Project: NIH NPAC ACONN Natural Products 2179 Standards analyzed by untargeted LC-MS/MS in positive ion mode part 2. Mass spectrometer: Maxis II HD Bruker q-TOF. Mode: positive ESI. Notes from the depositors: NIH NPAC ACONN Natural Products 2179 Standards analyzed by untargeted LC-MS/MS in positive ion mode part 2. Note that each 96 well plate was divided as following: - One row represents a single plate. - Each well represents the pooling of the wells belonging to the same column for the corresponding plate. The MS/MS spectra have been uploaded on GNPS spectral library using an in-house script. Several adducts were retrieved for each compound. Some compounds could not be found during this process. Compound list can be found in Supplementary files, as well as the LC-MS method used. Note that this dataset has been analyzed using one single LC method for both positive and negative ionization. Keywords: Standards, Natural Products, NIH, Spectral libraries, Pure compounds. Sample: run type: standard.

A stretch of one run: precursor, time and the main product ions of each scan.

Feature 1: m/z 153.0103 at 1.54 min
peaks <- data.frame(mass_to_charge = c(70.9406, 74.9289, 78.9952, 79.0196, 87.8754, 87.9013, 88.9918, 89.9032, 94.0629, 97.0086, 99.0142, 101.0126, 104.9681, 104.9936, 105.9647, 106.9750, 107.0108, 108.9899, 109.0110, 110.0128, 113.9994, 115.0173, 118.0154, 118.9871, 122.9710, 123.0103, 132.0167, 132.9496, 137.0197, 139.0030, 140.0065, 140.9793, 141.0172, 141.9870, 143.0141, 150.9623),
  i = c(54, 53, 547, 104, 71, 49, 190, 85, 48, 999, 51, 164, 53, 357, 106, 135, 73, 202, 224, 102, 129, 113, 343, 77, 150, 369, 133, 98, 40, 158, 51, 205, 226, 292, 66, 39))

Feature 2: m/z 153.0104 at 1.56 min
peaks <- data.frame(mass_to_charge = c(70.9569, 72.9361, 74.9307, 76.9604, 78.9924, 79.0201, 87.9029, 90.9494, 94.9731, 96.0799, 97.0077, 99.0130, 100.9452, 101.0151, 104.9572, 104.9937, 106.9743, 107.9809, 108.9912, 109.0800, 110.0193, 118.0186, 122.9686, 123.0126, 124.9850, 125.9585, 127.0004, 137.9286, 138.9539, 139.0042, 140.9826, 141.0168, 141.9823, 143.0004, 150.9663),
  i = c(41, 57, 85, 34, 314, 97, 40, 41, 53, 71, 999, 42, 82, 368, 87, 146, 136, 44, 122, 83, 269, 150, 179, 217, 37, 24, 152, 31, 46, 63, 434, 242, 28, 87, 37))

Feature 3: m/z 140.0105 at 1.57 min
peaks <- data.frame(mass_to_charge = c(78.9961, 79.0201, 80.9896, 97.0072, 97.9966, 99.0050, 101.9914, 105.9574, 109.9791, 117.0104, 119.0147, 120.9936, 122.9675, 122.9858, 124.9660, 125.0045, 127.9520),
  i = c(579, 83, 204, 999, 132, 772, 88, 82, 91, 83, 390, 92, 81, 194, 207, 130, 173))

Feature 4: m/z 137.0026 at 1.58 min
peaks <- data.frame(mass_to_charge = c(70.9808, 77.9867, 81.8696, 86.0033, 86.9928, 87.9950, 88.9550, 90.0278, 94.9737, 95.0082, 95.9980, 97.0042, 102.9544, 104.0154, 104.9911, 105.0068, 106.9483, 116.0095, 119.0349, 120.9587, 125.0093),
  i = c(32, 290, 54, 268, 775, 125, 36, 19, 42, 999, 780, 235, 100, 381, 48, 37, 32, 81, 41, 37, 91))

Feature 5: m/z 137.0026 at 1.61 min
peaks <- data.frame(mass_to_charge = c(70.9552, 74.9768, 75.0503, 76.9962, 77.9882, 78.9697, 80.0142, 81.9923, 86.0037, 86.9357, 86.9923, 87.9991, 90.9467, 95.0094, 95.9988, 97.0049, 100.9239, 102.9516, 104.0141, 107.9910, 108.0073, 114.0179, 116.0066, 120.9606, 125.0174, 134.9205),
  i = c(49, 22, 27, 34, 279, 40, 45, 31, 233, 64, 387, 205, 29, 999, 678, 37, 18, 33, 682, 35, 44, 47, 227, 24, 35, 28))

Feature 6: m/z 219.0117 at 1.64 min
peaks <- data.frame(mass_to_charge = c(99.0071, 105.0753, 107.9574, 110.9860, 113.0183, 118.9051, 122.9622, 125.0028, 134.9558, 137.9435, 140.9967, 143.9808, 144.9722, 147.9637, 152.9581, 157.8397, 158.9544, 159.0069, 160.0137, 162.0005, 162.9795, 168.9234, 168.9626, 174.9834, 176.9841, 179.0131, 190.9540, 200.9847, 205.9748, 206.9846, 219.0108),
  i = c(147, 34, 75, 43, 42, 32, 16, 36, 31, 32, 230, 330, 26, 45, 22, 20, 60, 999, 40, 26, 48, 21, 52, 35, 65, 27, 22, 34, 27, 18, 237))

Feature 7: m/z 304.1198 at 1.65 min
peaks <- data.frame(mass_to_charge = c(89.0378, 131.0523, 138.0589, 147.0453, 155.0211, 157.0134, 159.0985, 160.9455, 166.0667, 167.0779, 175.0369, 180.9464, 182.0958, 185.0661, 186.0688, 189.0482, 189.0764, 199.0777, 211.0766, 212.9376, 213.0729, 224.0701, 225.0257, 225.0734, 225.9338, 226.0849, 227.0938, 230.0907, 239.0712, 242.0890, 243.0692, 258.1170, 268.0533, 278.0365, 286.1078, 304.1187),
  i = c(30, 34, 32, 42, 49, 71, 31, 28, 78, 77, 32, 47, 30, 45, 71, 28, 29, 63, 46, 41, 34, 109, 32, 37, 29, 169, 302, 34, 33, 123, 38, 48, 35, 32, 104, 999))

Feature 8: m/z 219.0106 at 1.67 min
peaks <- data.frame(mass_to_charge = c(74.9980, 78.9752, 78.9894, 80.9912, 89.9990, 92.0555, 97.0024, 99.0045, 107.9665, 108.9860, 122.9658, 124.9685, 125.9743, 140.9968, 141.9837, 143.9497, 143.9814, 152.9700, 157.0129, 158.9081, 158.9546, 159.0070, 160.0129, 161.0639, 161.9962, 162.9826, 168.9415, 174.9787, 176.9734, 178.9464, 192.9649, 194.9896, 196.9594, 200.9996, 202.0024, 219.0089),
  i = c(47, 26, 31, 32, 46, 36, 101, 341, 27, 54, 22, 34, 59, 173, 43, 18, 353, 33, 42, 32, 79, 999, 24, 28, 31, 24, 30, 22, 25, 32, 25, 35, 34, 26, 19, 70))

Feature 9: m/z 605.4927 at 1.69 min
peaks <- data.frame(mass_to_charge = c(123.9905, 129.9843, 137.9265, 138.9302, 142.9336, 150.9534, 152.9474, 154.0017, 154.9456, 155.9336, 155.9895, 168.9557, 170.9585, 172.9532, 173.9449, 174.9455, 188.9684, 245.9353, 246.9247, 247.9354, 258.9633, 321.9319, 339.9407, 453.9495, 489.4693, 495.9789, 536.9590, 543.9697, 545.0037, 545.4872, 545.9861, 546.4913, 565.9673, 566.4916, 575.0242, 575.4872),
  i = c(38, 29, 167, 32, 29, 35, 338, 36, 34, 103, 34, 60, 999, 31, 52, 32, 151, 56, 37, 109, 27, 60, 46, 37, 41, 39, 39, 46, 33, 680, 169, 54, 147, 85, 43, 63))

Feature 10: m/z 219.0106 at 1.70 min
peaks <- data.frame(mass_to_charge = c(72.9355, 79.0211, 97.0095, 105.9636, 106.9503, 107.9624, 108.0112, 115.0543, 122.9853, 124.9636, 125.9744, 129.0099, 134.9551, 134.9798, 135.9206, 138.0350, 140.0129, 140.9958, 142.9793, 143.9325, 143.9469, 143.9832, 145.9819, 150.9487, 154.9241, 157.0083, 158.9155, 158.9554, 159.0068, 168.9334, 176.9813, 177.0161, 188.9981, 205.9760, 219.0110),
  i = c(28, 30, 84, 25, 33, 42, 39, 55, 120, 33, 85, 37, 26, 34, 36, 57, 74, 224, 77, 42, 48, 402, 74, 38, 34, 69, 58, 163, 999, 43, 41, 32, 53, 19, 169))

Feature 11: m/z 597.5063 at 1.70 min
peaks <- data.frame(mass_to_charge = c(95.0131, 136.9757, 154.9840, 155.9385, 172.9963, 247.9351, 332.9927, 342.9167, 347.0313, 395.4788, 397.1357, 410.9720, 433.9496, 451.4940, 451.9982, 452.4736, 472.4806, 498.4950, 507.5116, 519.3291, 519.4900, 520.4847, 520.9333, 527.4909, 528.4208, 528.4935, 529.0010, 529.3173, 529.5006, 532.8314, 533.0379, 537.5038, 544.0370, 545.4953, 545.7713, 565.9544),
  i = c(108, 111, 98, 42, 51, 85, 53, 48, 38, 78, 36, 50, 42, 73, 33, 35, 72, 79, 63, 42, 109, 39, 39, 34, 34, 999, 217, 35, 61, 40, 36, 101, 47, 107, 41, 50))

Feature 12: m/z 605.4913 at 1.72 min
peaks <- data.frame(mass_to_charge = c(137.9253, 138.9219, 146.9834, 150.9532, 152.9475, 153.9522, 154.9473, 155.9339, 158.9404, 168.9621, 170.9582, 172.9524, 173.9444, 174.9860, 188.9049, 188.9682, 190.9650, 247.9238, 248.9203, 254.9750, 317.9332, 321.9226, 338.9448, 453.9526, 469.1976, 489.4745, 527.4783, 536.0834, 536.4958, 538.3304, 545.4879, 546.4885, 565.9594, 566.4975, 575.4866, 576.0080),
  i = c(149, 44, 32, 86, 521, 36, 44, 203, 37, 87, 999, 53, 116, 34, 33, 119, 37, 83, 60, 61, 39, 108, 44, 41, 43, 54, 60, 50, 39, 34, 705, 43, 77, 45, 226, 39))

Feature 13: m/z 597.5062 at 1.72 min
peaks <- data.frame(mass_to_charge = c(79.0198, 136.9500, 136.9745, 137.9282, 137.9797, 150.9656, 154.9896, 159.9806, 170.9590, 185.9486, 188.9717, 190.9596, 247.9264, 256.9628, 271.0823, 319.9446, 339.9766, 341.9370, 348.9467, 373.9346, 386.4744, 395.4876, 424.4749, 437.0491, 453.9626, 472.7516, 507.4986, 508.0063, 519.4949, 519.9921, 528.4951, 528.9982, 530.7319, 545.4896, 545.9661, 565.9566),
  i = c(30, 34, 48, 33, 51, 32, 36, 33, 39, 38, 33, 53, 31, 71, 55, 35, 43, 74, 30, 30, 42, 53, 38, 31, 41, 31, 104, 40, 112, 89, 999, 170, 31, 31, 64, 187))

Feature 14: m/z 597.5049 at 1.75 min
peaks <- data.frame(mass_to_charge = c(127.9940, 136.9769, 150.9776, 154.9849, 170.9563, 172.9953, 188.9855, 202.0062, 213.0921, 247.9390, 248.9145, 328.9746, 349.2707, 370.9940, 395.4832, 399.4926, 442.4882, 451.4501, 451.5002, 451.9981, 472.4783, 472.5042, 481.2580, 495.0402, 498.4946, 499.4467, 519.4867, 528.4969, 529.0016, 529.4946, 537.4983, 545.4858, 545.9539, 546.9359, 565.9158, 565.9787),
  i = c(75, 84, 61, 189, 251, 85, 63, 59, 65, 68, 58, 73, 61, 80, 95, 58, 95, 61, 114, 104, 57, 59, 62, 58, 117, 88, 169, 999, 430, 74, 177, 212, 104, 97, 58, 70))

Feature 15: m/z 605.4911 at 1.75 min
peaks <- data.frame(mass_to_charge = c(95.0141, 114.9912, 125.9870, 137.9259, 152.9482, 153.9493, 154.9480, 155.9349, 168.9639, 170.9578, 171.9542, 172.9532, 175.9894, 185.9498, 186.9787, 188.9704, 247.9374, 257.9672, 259.9271, 259.9522, 321.9254, 369.0105, 429.9912, 505.0587, 526.2031, 528.4817, 536.4954, 536.9690, 545.4902, 545.6676, 545.9911, 546.4863, 566.4896, 566.9480, 575.4903, 576.4608),
  i = c(57, 35, 48, 79, 393, 83, 46, 166, 63, 999, 56, 57, 94, 54, 75, 137, 45, 47, 39, 56, 129, 42, 60, 35, 35, 59, 61, 36, 915, 35, 211, 70, 139, 95, 169, 40))

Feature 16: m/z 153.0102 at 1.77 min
peaks <- data.frame(mass_to_charge = c(72.9335, 78.9958, 88.9942, 90.9486, 90.9800, 96.9796, 97.0069, 101.0124, 102.0171, 104.9967, 106.9930, 107.9573, 108.9543, 108.9891, 109.0139, 110.0201, 115.0255, 118.0184, 119.9867, 120.9543, 123.0118, 123.9769, 124.9857, 125.8564, 125.9541, 127.0054, 132.0150, 132.9198, 137.9255, 139.0020, 140.9795, 141.0196, 141.9891, 143.9639, 150.9580),
  i = c(40, 520, 75, 221, 278, 48, 999, 75, 72, 108, 42, 69, 57, 134, 359, 337, 129, 153, 48, 47, 338, 77, 64, 32, 50, 149, 82, 41, 33, 194, 160, 288, 270, 49, 75))

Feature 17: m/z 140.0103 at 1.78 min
peaks <- data.frame(mass_to_charge = c(78.9965, 80.9848, 88.9914, 90.9856, 92.9814, 97.0062, 99.0038, 101.9960, 109.9708, 116.9982, 118.9944, 122.9695, 123.9788, 124.9663, 125.0016, 140.0103),
  i = c(197, 60, 202, 38, 59, 999, 332, 112, 68, 59, 41, 46, 38, 342, 24, 61))

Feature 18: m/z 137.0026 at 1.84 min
peaks <- data.frame(mass_to_charge = c(71.9286, 77.9878, 78.9938, 80.9895, 85.9741, 86.0034, 86.9925, 87.9340, 87.9990, 88.9312, 88.9623, 95.0100, 95.1298, 95.9986, 97.0057, 97.9990, 98.9827, 99.0053, 102.0005, 102.9566, 104.0148, 116.0069, 118.9454, 120.9577, 120.9786, 134.9822),
  i = c(47, 150, 37, 67, 35, 132, 999, 35, 139, 47, 30, 881, 26, 916, 66, 60, 28, 34, 44, 78, 572, 154, 53, 26, 50, 37))

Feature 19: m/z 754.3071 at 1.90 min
peaks <- data.frame(mass_to_charge = c(124.0776, 125.0835, 126.0946, 138.0925, 161.0602, 162.0710, 165.0914, 189.0957, 191.0704, 193.0872, 194.0915, 227.1096, 252.1138, 255.1106, 256.1296, 258.1483, 268.1318, 269.1409, 271.1188, 286.1456, 318.1710, 319.1730, 320.1793, 510.3121),
  i = c(12, 10, 18, 14, 15, 148, 26, 12, 13, 150, 21, 12, 12, 19, 14, 17, 28, 11, 46, 88, 999, 187, 17, 13))

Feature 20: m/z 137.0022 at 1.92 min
peaks <- data.frame(mass_to_charge = c(77.9874, 78.9776, 79.9623, 85.9791, 86.0010, 86.8788, 86.9926, 87.9266, 87.9953, 91.9776, 93.1224, 94.9085, 95.0081, 95.9753, 95.9995, 97.0042, 99.0069, 103.8710, 104.0136, 105.0031, 105.9364, 116.0073, 116.0289, 118.9223, 118.9492, 118.9887, 125.0098, 127.9987),
  i = c(313, 61, 29, 82, 387, 22, 894, 39, 82, 58, 38, 22, 999, 133, 581, 63, 41, 16, 370, 115, 27, 426, 47, 25, 21, 56, 135, 37))

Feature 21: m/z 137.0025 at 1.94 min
peaks <- data.frame(mass_to_charge = c(77.0465, 77.9866, 86.0052, 86.9921, 87.1225, 87.9336, 87.9908, 88.1143, 90.0009, 95.0094, 95.0676, 95.9162, 95.9990, 97.0034, 99.0015, 102.9541, 104.0150, 105.0185, 105.0425, 107.0053, 108.0110, 109.9817, 116.0059, 118.9921, 120.9644, 121.9369, 125.0101, 134.9770),
  i = c(63, 281, 82, 834, 21, 27, 44, 17, 34, 783, 31, 25, 999, 32, 18, 44, 376, 39, 21, 63, 28, 37, 108, 26, 48, 20, 25, 25))

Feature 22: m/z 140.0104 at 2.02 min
peaks <- data.frame(mass_to_charge = c(78.9963, 79.0187, 80.9923, 89.9606, 90.9916, 95.9619, 97.0079, 99.0031, 104.9619, 105.9677, 109.0117, 110.0121, 110.9976, 115.0155, 117.0170, 118.9937, 122.9683, 122.9835, 124.9643, 125.0015, 125.9698, 135.9544),
  i = c(95, 233, 295, 130, 274, 123, 999, 442, 145, 75, 63, 135, 121, 100, 299, 89, 61, 83, 231, 206, 91, 83))

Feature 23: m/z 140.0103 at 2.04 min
peaks <- data.frame(mass_to_charge = c(76.9605, 78.9948, 79.0207, 80.9895, 88.9735, 88.9929, 93.9794, 97.0053, 99.0036, 101.9953, 106.9510, 109.9860, 110.0105, 115.0208, 117.0131, 122.9695, 122.9877, 124.9640, 125.0012, 125.9644, 127.9514),
  i = c(89, 544, 181, 197, 94, 102, 75, 999, 938, 241, 169, 133, 221, 61, 57, 178, 101, 902, 340, 151, 93))

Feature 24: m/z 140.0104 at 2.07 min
peaks <- data.frame(mass_to_charge = c(78.9943, 80.9921, 81.0563, 86.0009, 88.9762, 88.9947, 93.9820, 94.9708, 96.9701, 97.0071, 98.9831, 99.0017, 104.9681, 105.9992, 108.9594, 111.9916, 113.0143, 117.0125, 119.0153, 120.9916, 122.9702, 124.9641, 124.9899, 125.9757, 126.9814, 129.9655),
  i = c(177, 237, 108, 161, 106, 229, 90, 76, 73, 999, 126, 959, 128, 136, 86, 67, 35, 311, 120, 90, 86, 190, 111, 163, 80, 63))

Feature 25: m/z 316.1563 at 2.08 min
peaks <- data.frame(mass_to_charge = c(111.0516, 147.0420, 157.0873, 162.0656, 166.9976, 184.0756, 185.0840, 186.0579, 197.0549, 200.9205, 210.0029, 212.1048, 214.0875, 215.0941, 222.0858, 225.0837, 238.0705, 240.0678, 242.0846, 243.0891, 244.0938, 251.0991, 252.0988, 256.1100, 258.1136, 259.1171, 267.1221, 268.1373, 270.1215, 271.1241, 272.1266, 273.1388, 284.1286, 300.1255, 301.1346, 316.1554),
  i = c(18, 19, 15, 20, 20, 15, 21, 22, 12, 15, 12, 18, 146, 68, 15, 22, 14, 31, 221, 84, 23, 14, 19, 14, 344, 64, 12, 19, 13, 35, 63, 23, 33, 164, 33, 999))

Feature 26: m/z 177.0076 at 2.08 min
peaks <- data.frame(mass_to_charge = c(76.9966, 77.9961, 79.0161, 86.0026, 86.9973, 87.9960, 91.0547, 94.9725, 95.0093, 96.0059, 97.0031, 98.0028, 99.9923, 104.0140, 104.9508, 105.0124, 106.0095, 106.9980, 107.9918, 108.9958, 109.9915, 110.9838, 116.0063, 117.0045, 118.0017, 119.0508, 121.1231, 125.0116, 126.0087, 127.0066, 139.0034, 146.0077, 147.0057, 148.0026, 159.0058, 174.9841),
  i = c(42, 34, 24, 241, 171, 95, 42, 17, 999, 325, 93, 26, 48, 427, 14, 65, 32, 19, 37, 19, 18, 15, 242, 152, 61, 19, 13, 143, 76, 19, 22, 35, 83, 18, 23, 18))

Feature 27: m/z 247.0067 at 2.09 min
peaks <- data.frame(mass_to_charge = c(90.9043, 92.9025, 98.9983, 105.9187, 108.9141, 111.9941, 125.0024, 125.9724, 126.0014, 126.9236, 127.9872, 135.9361, 140.9718, 140.9975, 142.0249, 142.9736, 143.0143, 143.9837, 145.0186, 152.9709, 153.8947, 153.9662, 154.9043, 159.0085, 168.9182, 168.9924, 169.9192, 171.9054, 173.9003, 186.8939, 186.9278, 186.9579, 187.0016, 189.9162, 201.0692, 204.9406),
  i = c(123, 47, 35, 20, 139, 53, 194, 76, 22, 29, 56, 37, 33, 318, 26, 21, 475, 182, 22, 29, 251, 65, 20, 999, 286, 409, 50, 404, 36, 25, 732, 22, 868, 180, 25, 62))

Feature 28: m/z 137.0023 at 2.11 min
peaks <- data.frame(mass_to_charge = c(69.9774, 74.9743, 76.9984, 77.9551, 77.9880, 78.9860, 86.0032, 86.0863, 86.9927, 87.0381, 87.9279, 94.0284, 94.1271, 94.9617, 94.9758, 95.0095, 95.9788, 95.9995, 97.0035, 100.9866, 102.9536, 104.0139, 105.0054, 108.0112, 116.0066, 117.1588, 120.9619, 125.0112),
  i = c(39, 43, 58, 28, 207, 33, 256, 18, 565, 25, 68, 16, 31, 25, 31, 999, 56, 941, 122, 47, 50, 358, 32, 26, 78, 29, 21, 102))

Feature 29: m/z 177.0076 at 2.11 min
peaks <- data.frame(mass_to_charge = c(76.9958, 77.9951, 78.9905, 86.0021, 86.9961, 87.9957, 88.9946, 95.0091, 96.0037, 97.0039, 104.0145, 105.0122, 106.0101, 107.0033, 108.0082, 108.9944, 113.0228, 116.0068, 117.0047, 118.0011, 118.9968, 119.9899, 125.0119, 126.0097, 138.0024, 138.9672, 142.9750, 146.0078, 147.0086, 159.0088, 174.9867),
  i = c(100, 40, 60, 388, 185, 75, 23, 999, 272, 109, 507, 182, 32, 27, 53, 60, 17, 224, 199, 60, 36, 17, 148, 64, 27, 19, 22, 96, 80, 30, 22))

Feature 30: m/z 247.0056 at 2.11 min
peaks <- data.frame(mass_to_charge = c(87.9023, 90.9026, 97.0078, 99.0050, 108.9149, 115.0223, 117.9316, 124.9672, 125.0015, 125.9735, 126.9224, 126.9969, 127.9877, 131.9528, 140.9972, 143.0121, 143.9842, 146.9130, 153.8949, 157.0139, 157.0704, 159.0082, 161.9955, 168.9178, 168.9922, 171.9038, 171.9767, 172.9105, 173.9050, 177.0167, 186.9274, 186.9760, 187.0019, 189.9151, 190.9090, 204.9380),
  i = c(45, 101, 125, 65, 36, 21, 21, 38, 204, 34, 71, 30, 66, 25, 215, 469, 455, 23, 210, 23, 20, 999, 40, 238, 361, 386, 71, 50, 56, 24, 501, 28, 746, 104, 22, 90))

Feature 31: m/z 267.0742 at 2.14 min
peaks <- data.frame(mass_to_charge = c(79.0495, 85.0263, 98.9758, 105.0693, 110.9788, 116.9878, 128.9852, 134.9990, 144.9481, 144.9833, 146.9970, 158.9965, 161.0137, 165.0137, 171.0511, 177.0115, 179.0381, 180.0564, 180.0846, 181.0884, 189.0114, 197.0511, 201.0082, 207.0462, 208.0712, 209.0805, 219.0184, 221.0518, 228.0655, 236.0786, 237.0290, 237.0788, 238.0321, 239.0603, 255.0396, 263.0653),
  i = c(108, 147, 520, 510, 233, 453, 211, 129, 179, 204, 391, 239, 121, 131, 999, 197, 258, 212, 95, 230, 193, 265, 316, 97, 214, 220, 243, 214, 260, 98, 340, 248, 127, 154, 154, 174))

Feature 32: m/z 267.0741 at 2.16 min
peaks <- data.frame(mass_to_charge = c(73.0360, 98.9745, 99.9812, 105.0608, 110.9748, 116.9847, 128.9861, 133.0505, 134.9961, 139.0570, 144.9477, 146.9994, 156.0866, 158.9981, 161.0123, 171.0503, 178.0643, 178.9680, 179.0365, 180.0534, 188.9414, 188.9710, 189.1336, 196.0714, 197.0503, 198.0485, 200.0364, 206.9553, 208.0775, 209.0818, 215.0061, 220.0747, 225.0287, 228.0681, 237.0237, 239.0741),
  i = c(147, 999, 118, 355, 298, 647, 356, 300, 161, 125, 225, 131, 122, 619, 192, 619, 199, 181, 243, 138, 208, 121, 129, 177, 640, 123, 123, 121, 217, 457, 141, 162, 125, 483, 252, 172))

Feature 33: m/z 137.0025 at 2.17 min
peaks <- data.frame(mass_to_charge = c(71.9270, 75.9965, 76.9971, 77.9859, 78.0144, 78.9918, 79.0204, 82.0878, 86.0025, 86.9925, 87.9277, 87.9976, 89.0162, 89.9611, 95.0097, 95.9986, 96.9903, 99.0072, 100.9920, 101.0132, 102.9556, 104.0140, 106.9990, 107.9074, 108.0106, 113.0216, 116.0069, 118.9465, 120.9608, 134.9306),
  i = c(35, 31, 58, 330, 34, 87, 26, 38, 32, 515, 19, 16, 28, 28, 999, 693, 49, 28, 23, 18, 24, 290, 18, 34, 56, 28, 63, 19, 26, 24))

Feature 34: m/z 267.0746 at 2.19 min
peaks <- data.frame(mass_to_charge = c(79.0214, 91.0568, 103.0537, 105.0737, 116.9892, 118.9632, 128.9839, 134.9981, 135.0904, 136.0635, 144.9487, 145.9306, 148.0112, 153.0731, 165.0107, 170.0761, 170.9614, 171.0525, 179.0412, 179.0725, 180.0809, 181.0824, 201.0078, 206.9551, 208.0779, 209.0780, 210.0832, 212.0637, 219.0178, 223.0603, 224.0660, 228.0662, 237.0221, 238.0809, 248.0728, 249.0792),
  i = c(338, 168, 183, 319, 173, 165, 277, 466, 166, 293, 804, 183, 175, 256, 399, 210, 322, 349, 257, 548, 999, 723, 315, 252, 301, 446, 257, 183, 268, 180, 188, 184, 275, 164, 315, 328))

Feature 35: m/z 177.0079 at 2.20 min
peaks <- data.frame(mass_to_charge = c(69.9874, 76.9968, 77.9860, 78.9914, 86.0025, 87.0002, 87.0822, 87.9977, 91.0525, 95.0098, 96.0061, 97.0030, 97.9950, 104.0141, 105.0122, 106.0084, 107.0006, 108.0028, 108.8524, 108.9963, 109.9946, 116.0064, 117.0047, 118.0006, 125.0123, 126.0087, 127.0093, 129.0055, 139.0000, 146.0099, 147.0060),
  i = c(18, 24, 26, 20, 330, 104, 16, 71, 32, 999, 341, 105, 18, 522, 141, 18, 72, 47, 18, 37, 19, 188, 269, 127, 141, 88, 27, 22, 18, 46, 129))

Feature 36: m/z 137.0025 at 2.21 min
peaks <- data.frame(mass_to_charge = c(74.0125, 76.9966, 77.9868, 78.0092, 84.9717, 85.9572, 86.0026, 86.0590, 86.8968, 86.9487, 86.9924, 87.9304, 89.1241, 89.9978, 95.0092, 95.9991, 97.0046, 97.0933, 99.0046, 100.9819, 102.9486, 102.9636, 104.0152, 104.1404, 104.9658, 107.9934, 108.0130, 116.0073, 116.9957, 120.9628, 125.0117),
  i = c(21, 61, 430, 19, 18, 21, 380, 18, 21, 21, 892, 45, 33, 18, 999, 830, 57, 17, 39, 44, 17, 19, 384, 44, 38, 41, 49, 256, 22, 18, 129))

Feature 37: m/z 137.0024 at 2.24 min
peaks <- data.frame(mass_to_charge = c(73.9802, 74.9764, 76.9997, 77.9882, 78.0116, 79.0194, 80.0129, 86.0027, 86.0311, 86.9613, 86.9920, 87.8885, 87.9279, 87.9772, 91.9893, 93.1196, 95.0091, 95.0904, 95.9991, 97.0024, 97.9996, 99.0062, 99.9996, 102.9527, 104.0150, 105.0089, 106.0107, 106.9998, 108.0103, 116.0066, 125.0129),
  i = c(32, 18, 140, 252, 32, 27, 38, 323, 31, 32, 999, 28, 17, 26, 23, 18, 789, 19, 847, 52, 19, 75, 20, 19, 356, 47, 22, 18, 57, 113, 63))

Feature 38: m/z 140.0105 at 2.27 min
peaks <- data.frame(mass_to_charge = c(78.9929, 79.0171, 86.9989, 88.9904, 90.9888, 97.0073, 99.0024, 101.0044, 101.9909, 106.9564, 108.9902, 110.0084, 117.0129, 118.9906, 119.0087, 122.0182, 122.9328, 122.9725, 124.9640, 125.0005, 125.9764),
  i = c(137, 63, 100, 155, 83, 999, 574, 79, 74, 158, 183, 249, 220, 64, 97, 95, 53, 123, 247, 145, 77))

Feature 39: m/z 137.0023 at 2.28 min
peaks <- data.frame(mass_to_charge = c(73.9817, 76.9973, 77.9869, 79.0220, 85.9618, 86.0025, 86.9930, 87.9295, 87.9953, 90.9494, 92.9981, 95.0092, 95.0345, 95.9993, 96.9977, 99.0064, 102.9521, 103.9906, 104.0149, 105.0064, 105.9961, 106.9770, 108.0098, 115.9779, 116.0064, 116.9967, 120.0016, 120.9627, 125.0118),
  i = c(37, 54, 178, 21, 24, 203, 537, 28, 56, 34, 27, 999, 18, 977, 113, 82, 48, 15, 427, 28, 16, 18, 57, 29, 144, 22, 17, 30, 43))

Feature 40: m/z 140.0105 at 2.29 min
peaks <- data.frame(mass_to_charge = c(76.9626, 78.9654, 78.9953, 79.0196, 88.9917, 90.9923, 97.0092, 99.0044, 101.9941, 106.9549, 110.0107, 112.1104, 113.0184, 115.0256, 118.9940, 120.9802, 122.9727, 124.9635, 125.1127, 125.9941),
  i = c(59, 117, 467, 98, 46, 121, 999, 884, 151, 97, 211, 61, 55, 165, 86, 88, 127, 440, 50, 77))
